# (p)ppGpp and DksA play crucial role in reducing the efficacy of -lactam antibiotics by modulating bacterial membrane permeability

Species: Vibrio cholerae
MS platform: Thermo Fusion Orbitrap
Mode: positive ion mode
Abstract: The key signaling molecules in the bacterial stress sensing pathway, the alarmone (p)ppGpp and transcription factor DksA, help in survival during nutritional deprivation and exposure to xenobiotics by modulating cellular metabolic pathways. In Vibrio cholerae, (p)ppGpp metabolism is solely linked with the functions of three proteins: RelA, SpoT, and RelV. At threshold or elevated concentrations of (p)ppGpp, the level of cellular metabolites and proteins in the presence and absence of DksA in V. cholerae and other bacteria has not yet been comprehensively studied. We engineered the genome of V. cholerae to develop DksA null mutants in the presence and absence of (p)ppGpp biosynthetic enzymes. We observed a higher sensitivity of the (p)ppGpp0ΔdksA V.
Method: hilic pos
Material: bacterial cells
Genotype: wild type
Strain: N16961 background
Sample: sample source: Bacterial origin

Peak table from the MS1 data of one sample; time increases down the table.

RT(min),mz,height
0.13,110.0602,6.2e3
0.16,200.1839,7.6e3
0.22,414.2155,7.7e3
0.25,946.2483,6.8e3
0.25,663.4350,6.5e3
0.28,388.7316,6.5e3
0.34,537.1659,7.1e3
0.34,111.0667,6.5e3
0.37,139.0754,7.6e3
0.37,145.1336,6.1e3
0.43,144.1384,7.9e3
0.43,278.8602,6.9e3
0.46,445.1201,8.6e3
0.46,316.9204,7.9e3
0.46,118.0652,7.7e3
0.46,382.6700,7.4e3
0.49,190.8233,9.9e3
0.55,240.8663,6.4e3
0.55,712.3454,6.2e3
0.58,139.1482,7.2e3
0.58,71.0857,6.6e3
0.61,139.1230,6.5e3
0.66,409.2716,7.2e3
0.66,444.4050,6.4e3
0.66,248.1857,6.1e3
0.66,289.2374,6.0e3
0.69,133.0860,7.3e3
0.69,290.2690,7.2e3
0.72,107.0704,7.2e3
0.72,130.0863,6.8e3
0.72,362.9740,6.7e3
0.72,890.4125,6.5e3
0.72,226.1591,6.1e3
0.75,210.8727,6.1e3
0.81,394.2895,7.1e3
0.81,233.0786,6.3e3
0.87,663.4538,7.2e4
0.90,676.4913,7.3e4
0.90,408.3684,7.1e4
0.90,452.3946,6.3e4
